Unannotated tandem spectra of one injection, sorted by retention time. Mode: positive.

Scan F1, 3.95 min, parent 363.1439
    57.0707  5
    121.0652  3
    148.0521  2
    149.0598  27
    161.0597  4
    163.0391  3
    173.0596  3
    175.0392  4
    189.0548  5
    191.0703  100
    363.1440  25

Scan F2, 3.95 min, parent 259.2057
    67.0551  6
    69.0707  5
    79.0550  7
    81.0706  6
    91.0549  13
    97.0654  5
    105.0704  100
    117.0703  4
    119.0860  6
    129.0701  5
    133.1013  4
    157.1014  4
    161.1326  9
    171.1169  11
    173.1327  4
    175.1483  42
    241.1952  21
    259.2058  39

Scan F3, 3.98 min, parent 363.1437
    57.0708  4
    121.0652  3
    149.0599  24
    173.0598  2
    175.0387  4
    189.0549  3
    191.0704  100
    363.1439  26

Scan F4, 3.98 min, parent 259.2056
    67.0551  6
    69.0707  5
    79.0549  5
    81.0706  7
    91.0549  13
    97.0654  5
    105.0704  100
    117.0703  5
    119.0859  4
    129.0702  5
    131.0858  4
    157.1013  4
    161.1326  10
    171.1169  13
    173.1324  4
    175.1483  48
    241.1952  25
    259.2058  43

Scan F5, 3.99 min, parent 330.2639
    67.0552  42
    69.0708  47
    79.0549  30
    81.0705  49
    91.0548  34
    93.0707  25
    95.0861  42
    105.0705  51
    107.0860  14
    143.0706  42
    161.0814  21
    161.1329  22
    175.1481  32
    231.2107  16
    241.1949  26
    259.2061  41
    277.2163  100
    295.2265  28

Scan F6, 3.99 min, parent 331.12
    57.0708  18
    67.0550  3
    69.0706  3
    81.0706  3
    91.0548  2
    105.0703  2
    149.0599  8
    161.0599  5
    163.0390  5
    173.0598  2
    175.0391  10
    190.0623  3
    191.0704  44
    260.2095  3
    278.2198  7
    289.1066  2
    296.2302  2
    331.1178  100

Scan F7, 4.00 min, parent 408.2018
    57.0708  3
    65.9203  3
    121.0651  2
    149.0599  31
    161.0599  2
    163.0393  2
    173.0601  3
    175.0391  3
    189.0544  3
    191.0704  100
    362.1551  2
    363.1441  65

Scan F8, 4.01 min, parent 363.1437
    57.0708  3
    121.0652  2
    149.0599  23
    175.0389  3
    189.0547  2
    191.0704  100
    363.1441  26

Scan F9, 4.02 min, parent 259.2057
    67.0551  7
    69.0708  5
    79.0550  7
    81.0706  7
    91.0549  12
    93.0706  4
    97.0654  5
    105.0704  100
    117.0701  6
    119.0860  5
    129.0704  5
    157.1015  5
    161.1327  10
    171.1169  13
    173.1327  4
    175.1483  45
    241.1953  24
    259.2059  44

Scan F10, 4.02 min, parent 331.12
    57.0708  15
    69.0706  1
    81.0704  2
    105.0703  2
    145.0648  2
    146.0732  1
    149.0599  8
    161.0598  6
    163.0390  5
    173.0601  2
    175.0391  9
    189.0548  3
    190.0626  2
    191.0704  42
    260.2094  1
    278.2210  3
    289.1075  2
    331.1178  100

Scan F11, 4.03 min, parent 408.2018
    57.0708  3
    121.0649  2
    149.0598  24
    173.0594  2
    175.0386  3
    191.0704  100
    363.1441  76
    408.2033  3

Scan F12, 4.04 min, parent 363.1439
    57.0708  4
    113.0601  2
    121.0653  3
    149.0598  27
    173.0597  2
    175.0389  3
    189.0547  2
    191.0704  100
    363.1440  24

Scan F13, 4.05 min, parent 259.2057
    67.0551  6
    69.0707  6
    79.0550  6
    81.0706  7
    91.0548  12
    97.0654  5
    105.0704  100
    117.0700  5
    119.0859  5
    129.0701  4
    131.0856  4
    133.1016  4
    157.1011  3
    161.1327  12
    171.1170  14
    175.1483  49
    241.1952  25
    259.2058  49

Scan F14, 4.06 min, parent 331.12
    57.0708  19
    67.0550  2
    79.0550  1
    146.0727  2
    149.0598  12
    161.0599  5
    163.0388  6
    175.0389  9
    189.0552  3
    190.0621  3
    191.0704  48
    278.2188  2
    288.1014  1
    289.1087  2
    331.1179  100

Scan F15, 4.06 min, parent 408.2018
    57.0707  3
    121.0653  2
    149.0600  29
    163.0392  3
    173.0600  3
    175.0389  3
    189.0548  2
    191.0705  100
    363.1443  75
    408.2018  3

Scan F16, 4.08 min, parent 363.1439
    57.0708  4
    121.0653  3
    148.0520  2
    149.0600  29
    163.0391  3
    173.0600  2
    175.0393  5
    189.0543  2
    191.0704  100
    363.1441  25

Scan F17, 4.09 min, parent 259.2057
    67.0550  5
    69.0705  4
    79.0551  7
    81.0706  7
    91.0548  12
    97.0653  6
    105.0704  100
    117.0701  5
    119.0857  6
    129.0701  4
    133.1013  4
    143.0857  4
    161.1325  11
    171.1169  13
    175.1120  4
    175.1482  43
    241.1951  24
    259.2057  44

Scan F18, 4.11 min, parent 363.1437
    57.0708  4
    121.0653  2
    149.0598  25
    161.0598  2
    163.0385  2
    175.0390  4
    189.0542  2
    191.0704  100
    363.1439  23

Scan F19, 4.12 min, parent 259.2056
    67.0551  10
    69.0707  8
    79.0548  9
    81.0706  10
    91.0549  16
    105.0704  100
    119.0859  10
    129.0700  6
    133.1013  6
    147.1169  8
    157.1015  6
    159.1170  6
    161.1326  30
    171.1168  11
    173.1327  6
    175.1483  41
    241.1953  34
    259.2059  77

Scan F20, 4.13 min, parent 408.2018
    57.0707  3
    121.0648  2
    149.0599  31
    163.0394  2
    173.0599  2
    175.0390  2
    189.0552  3
    191.0704  100
    363.1442  75
    408.2035  2

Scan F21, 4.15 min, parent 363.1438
    57.0708  4
    121.0651  4
    149.0598  25
    161.0594  2
    173.0597  2
    175.0391  4
    189.0547  3
    191.0704  100
    363.1439  25

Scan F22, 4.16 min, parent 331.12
    57.0708  17
    67.0550  2
    69.0705  1
    81.0706  1
    95.0862  3
    96.0898  2
    149.0598  8
    159.1022  1
    160.1050  1
    161.0598  7
    163.0392  4
    175.0394  8
    190.0626  3
    191.0703  41
    278.2201  4
    289.1067  3
    296.2303  3
    331.1178  100

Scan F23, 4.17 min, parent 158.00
    78.9977  16
    97.0082  51
    102.0920  3
    106.9924  29
    125.0028  100
    139.0183  4
    148.0184  4
    158.0030  3

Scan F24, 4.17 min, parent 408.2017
    57.0707  3
    121.0653  3
    149.0598  30
    175.0387  3
    191.0704  100
    363.1441  77

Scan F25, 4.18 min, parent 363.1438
    57.0707  4
    121.0650  3
    148.0516  2
    149.0599  26
    163.0390  2
    173.0603  2
    175.0390  4
    189.0547  2
    191.0704  100
    363.1440  23

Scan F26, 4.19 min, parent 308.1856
    69.0707  4
    86.0970  2
    91.0548  2
    105.0704  29
    119.0732  5
    120.0810  5
    121.0651  7
    129.0701  2
    132.0809  13
    135.0808  3
    146.0969  2
    188.1435  16
    192.1018  2
    248.1646  100
    308.1858  42

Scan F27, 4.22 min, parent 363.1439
    57.0708  4
    113.0599  2
    121.0651  3
    149.0600  28
    173.0601  3
    175.0398  3
    189.0545  2
    191.0705  100
    363.1442  23

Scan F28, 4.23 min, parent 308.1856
    105.0704  29
    119.0735  6
    120.0810  5
    121.0649  9
    132.0811  12
    135.0807  4
    188.1436  17
    248.1646  100
    308.1859  49

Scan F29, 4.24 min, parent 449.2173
    57.0708  16
    119.0495  4
    147.0443  4
    148.0520  4
    149.0600  13
    161.0599  29
    163.0392  10
    165.0548  4
    173.0600  5
    175.0395  5
    189.0548  44
    190.0625  10
    191.0704  27
    205.0502  7
    207.0653  30
    287.1280  4
    431.2068  24
    449.2177  100

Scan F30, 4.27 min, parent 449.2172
    57.0708  12
    106.0419  6
    119.0493  6
    147.0440  4
    149.0595  13
    161.0599  27
    163.0390  11
    165.0547  5
    173.0602  5
    175.0385  7
    189.0546  42
    190.0626  9
    191.0703  29
    205.0496  7
    207.0652  32
    287.1279  4
    431.2061  26
    449.2173  100

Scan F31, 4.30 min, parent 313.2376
    55.0550  27
    67.0551  59
    69.0705  49
    79.0549  34
    81.0705  90
    83.0864  46
    91.0546  20
    93.0703  33
    95.0862  53
    105.0706  23
    109.1017  23
    121.1013  11
    123.1171  33
    147.1169  13
    165.1272  12
    175.0965  10
    277.2166  100
    295.2269  62

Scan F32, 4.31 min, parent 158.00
    78.9977  16
    97.0082  47
    102.0918  3
    106.9924  29
    125.0028  100
    139.0181  5
    148.0184  4
    158.0027  3

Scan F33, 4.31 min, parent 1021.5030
    121.0652  4
    151.0755  10
    196.0581  2
    284.0899  2
    328.1514  4
    372.1784  65
    522.2468  100
    1021.5007  4

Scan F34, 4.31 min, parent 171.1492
    55.0551  11
    69.0707  3
    72.0452  62
    83.0863  15
    89.0716  61
    94.0613  3
    97.0081  4
    107.0864  2
    120.0241  1
    125.0966  1
    126.9554  3
    130.0083  2
    144.9660  3
    148.0185  4
    171.1493  100

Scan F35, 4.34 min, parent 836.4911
    121.0652  5
    134.0213  2
    151.0756  14
    196.0580  3
    284.0899  3
    328.1529  4
    337.2352  33
    372.1785  77
    522.2470  100

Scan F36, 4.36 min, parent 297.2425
    55.0551  33
    57.0709  17
    67.0551  55
    69.0707  37
    79.0550  22
    81.0706  72
    83.0863  45
    93.0704  25
    95.0861  63
    107.0859  22
    109.1017  28
    121.1015  19
    135.1172  19
    155.1432  16
    251.2381  23
    261.2215  31
    279.2321  100
    297.2429  30

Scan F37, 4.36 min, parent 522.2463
    121.0653  6
    134.0216  3
    151.0756  12
    196.0581  3
    284.0901  2
    328.1513  6
    372.1786  50
    522.2470  100

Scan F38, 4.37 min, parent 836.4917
    121.0652  5
    151.0755  10
    284.0894  2
    328.1530  3
    337.2350  31
    372.1787  64
    522.2471  100

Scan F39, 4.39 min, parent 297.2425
    55.0552  32
    67.0551  58
    69.0707  39
    79.0551  19
    81.0706  62
    83.0863  37
    93.0706  34
    95.0861  61
    107.0859  21
    109.1016  30
    121.1014  24
    155.1435  17
    233.2260  18
    251.2372  24
    261.2215  29
    266.9992  17
    279.2322  100
    297.2423  36

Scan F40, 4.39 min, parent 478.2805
    55.0551  2
    67.0549  2
    69.0706  4
    79.0548  8
    81.0705  29
    83.0860  5
    93.0706  14
    107.0860  13
    111.0810  35
    149.1327  100
    156.0658  5
    174.0775  2
    177.1276  10
    222.1126  3
    266.1379  4
    284.1494  21
    350.1978  3
    460.2699  62

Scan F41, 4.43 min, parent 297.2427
    55.0552  31
    57.0709  17
    67.0551  53
    69.0707  33
    79.0550  22
    81.0706  72
    83.0863  38
    93.0705  31
    95.0862  59
    107.0859  20
    109.1017  24
    121.1016  20
    135.1171  16
    251.2374  21
    261.2218  32
    279.2322  100
    283.0309  16
    297.2423  29

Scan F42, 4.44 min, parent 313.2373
    67.0550  32
    69.0705  25
    71.0863  33
    81.0706  80
    91.0547  23
    93.0706  27
    95.0860  41
    99.0809  45
    105.0704  40
    119.0857  32
    121.1013  23
    123.1172  29
    147.1170  100
    151.1119  44
    163.1121  23
    165.1275  94
    183.1384  31
    277.2162  79

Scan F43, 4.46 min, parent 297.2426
    55.0552  23
    57.0708  18
    67.0551  49
    69.0707  30
    71.0864  17
    79.0550  25
    81.0706  66
    83.0863  32
    93.0706  19
    95.0861  51
    109.1016  23
    121.1015  20
    135.1170  15
    251.2374  14
    261.2213  25
    267.0002  19
    279.2321  100
    297.2426  28

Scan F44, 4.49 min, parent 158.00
    78.9977  15
    97.0082  47
    102.0918  3
    106.9924  27
    125.0028  100
    139.0184  4
    148.0187  3
    158.0032  2

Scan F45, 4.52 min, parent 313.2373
    67.0551  37
    71.0862  29
    79.0551  31
    81.0705  80
    91.0550  22
    93.0703  27
    95.0863  27
    99.0809  33
    105.0705  30
    119.0860  23
    121.1018  29
    123.1171  21
    147.1169  86
    151.1118  36
    163.1120  23
    165.1276  100
    183.1378  28
    277.2165  51

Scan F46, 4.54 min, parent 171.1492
    55.0551  10
    69.0706  3
    72.0452  56
    83.0862  13
    88.9530  2
    89.0716  52
    93.0529  1
    93.0581  1
    94.0611  1
    97.0080  3
    126.9560  1
    148.0181  5
    171.1493  100

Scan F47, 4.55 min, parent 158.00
    78.9978  13
    97.0082  46
    102.0918  4
    106.9924  27
    125.0028  100
    139.0183  5
    148.0186  5
    158.0023  3

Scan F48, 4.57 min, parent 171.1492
    55.0551  10
    69.0706  3
    72.0452  56
    83.0863  15
    88.9531  1
    89.0716  62
    97.0081  3
    148.0180  4
    171.1494  100

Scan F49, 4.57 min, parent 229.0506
    88.0764  5
    95.8547  3
    174.8433  3
    195.0813  3
    229.0507  100

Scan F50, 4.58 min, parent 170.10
    55.9353  3
    65.0395  1
    70.9585  1
    72.9377  1
    88.9690  2
    92.0501  15
    93.0579  21
    106.9793  1
    114.9720  1
    128.9509  20
    128.9714  1
    146.9614  16
    146.9800  3
    153.0695  1
    160.9784  1
    170.0965  100

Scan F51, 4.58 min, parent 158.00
    78.9977  16
    97.0081  51
    102.0918  4
    106.9924  28
    125.0028  100
    130.0084  2
    139.0181  5
    148.0188  4
    158.0030  3

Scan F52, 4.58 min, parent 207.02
    55.0187  47
    56.9753  2
    57.9354  3
    67.0302  4
    67.0334  6
    102.9562  2
    115.0214  11
    115.9644  100
    116.9723  28
    117.0407  2
    119.0165  3
    133.9749  45
    143.0163  62
    156.9907  8
    165.9909  13
    175.0423  8
    184.0018  31
    189.0547  4

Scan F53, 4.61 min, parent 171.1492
    55.0552  9
    65.9692  5
    69.0707  3
    72.0452  59
    83.0863  16
    89.0716  62
    93.0579  3
    94.0610  1
    97.0081  4
    120.0242  1
    126.9557  3
    130.0079  1
    148.0185  4
    171.1493  100

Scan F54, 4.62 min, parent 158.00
    57.0707  2
    78.9978  12
    97.0082  50
    102.0917  5
    106.9924  28
    125.0028  100
    139.0184  5
    148.0188  3
    158.0029  3

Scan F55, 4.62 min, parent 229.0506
    55.0552  3
    211.2059  3
    229.0505  100

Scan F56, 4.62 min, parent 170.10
    55.9353  4
    88.9692  3
    92.0501  14
    93.0579  22
    128.9510  19
    146.9615  16
    146.9817  2
    153.0700  2
    170.0965  100

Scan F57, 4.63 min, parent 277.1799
    57.0708  18
    93.0702  2
    123.0446  1
    163.0753  1
    179.1067  11
    217.1589  1
    219.1383  1
    235.1694  46
    277.1801  100

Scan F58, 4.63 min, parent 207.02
    55.0187  45
    74.9383  4
    100.9157  2
    115.0217  11
    115.9645  100
    116.9722  27
    119.0172  3
    133.9749  50
    143.0163  60
    156.9913  8
    165.9914  8
    175.0423  5
    179.0703  2
    184.0012  29

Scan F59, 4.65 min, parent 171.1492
    55.0551  10
    69.0706  2
    72.0452  61
    83.0862  15
    88.9533  2
    89.0716  65
    93.0578  3
    94.0612  3
    97.0080  4
    120.0237  1
    126.9558  1
    130.0078  2
    144.9666  1
    148.0185  4
    171.1493  100

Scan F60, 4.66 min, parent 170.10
    55.9353  3
    65.0393  1
    70.9586  1
    88.9690  3
    92.0501  14
    93.0578  20
    113.9637  1
    114.9718  1
    128.9510  15
    128.9715  1
    131.9742  1
    146.9614  16
    146.9816  2
    170.0965  100

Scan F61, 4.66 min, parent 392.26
    55.0552  5
    57.0708  19
    67.0549  5
    68.9980  4
    69.0709  9
    71.0864  22
    81.0706  5
    107.0862  5
    149.0235  100
    150.0269  50
    167.0338  18
    168.0374  8
    297.2068  7
    307.1902  11
    311.2218  27
    329.2311  8
    339.2168  29
    357.2272  47

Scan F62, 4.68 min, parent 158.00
    60.9875  2
    78.9978  13
    97.0082  51
    102.0919  4
    106.9924  28
    125.0028  100
    139.0183  6
    148.0190  3
    158.0032  2

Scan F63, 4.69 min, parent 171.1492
    55.0551  10
    69.0705  3
    72.0451  53
    83.0863  16
    89.0715  61
    92.0497  1
    93.0580  1
    94.0610  2
    97.0080  3
    130.0081  1
    148.0185  4
    171.1493  100

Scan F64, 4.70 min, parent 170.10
    55.9353  3
    65.0393  2
    88.9690  2
    92.0501  15
    93.0579  23
    114.9720  1
    128.9510  16
    146.9615  14
    153.0696  1
    170.0965  100

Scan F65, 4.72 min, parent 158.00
    78.9977  15
    97.0082  46
    102.0919  6
    106.9924  27
    125.0028  100
    139.0179  4
    148.0186  3
    158.0031  3

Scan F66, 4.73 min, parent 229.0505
    55.0551  3
    81.0706  4
    151.8417  3
    229.0506  100

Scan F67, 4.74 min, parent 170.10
    55.9353  3
    65.0394  1
    88.9692  2
    92.0501  13
    93.0579  21
    114.9720  1
    128.9510  14
    146.9614  15
    146.9817  2
    153.0698  1
    170.0965  100

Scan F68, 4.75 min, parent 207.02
    55.0188  43
    84.9464  2
    115.0215  4
    115.9645  100
    116.9725  23
    119.0160  2
    129.9804  3
    133.9749  52
    143.0163  56
    156.9917  7
    165.9910  11
    175.0418  3
    184.0018  26
    189.0542  3

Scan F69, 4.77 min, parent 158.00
    57.0706  3
    78.9977  14
    97.0082  55
    102.0918  8
    106.9924  29
    111.0236  2
    125.0028  100
    139.0180  4
    148.0184  4
    158.0029  2

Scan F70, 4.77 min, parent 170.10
    55.9351  2
    65.0394  1
    88.9690  2
    92.0501  14
    93.0579  21
    128.9509  14
    146.9614  14
    153.0694  1
    160.9774  1
    170.0965  100

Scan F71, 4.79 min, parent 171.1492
    55.0551  9
    69.0707  1
    72.0452  51
    83.0862  14
    89.0716  58
    92.0502  1
    93.0582  2
    94.0612  2
    97.0080  4
    148.0183  3
    171.1494  100

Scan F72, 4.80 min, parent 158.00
    57.0707  2
    78.9977  13
    97.0082  49
    102.0918  6
    106.9924  27
    115.9643  2
    125.0028  100
    139.0184  4
    148.0185  4
    158.0031  3

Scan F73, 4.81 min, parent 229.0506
    55.0551  3
    65.8984  8
    65.9021  20
    74.9271  3
    86.1084  3
    131.1540  3
    176.9641  3
    229.0504  100

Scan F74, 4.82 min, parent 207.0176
    55.0187  39
    102.9569  3
    105.0704  2
    107.0862  3
    115.0218  10
    115.9645  100
    116.9722  29
    133.9749  47
    143.0164  47
    156.9913  8
    165.9914  11
    175.0427  7
    184.0019  22
    192.1465  4

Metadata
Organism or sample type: Nigrospora oryzae
Acquired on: Q Exactive Plus
Preparation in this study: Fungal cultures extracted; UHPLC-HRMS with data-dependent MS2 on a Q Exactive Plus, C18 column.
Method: UHPLC-HRMS ddMS2 C18 Q Exactive Plus
Data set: environmental fungi dataset 01
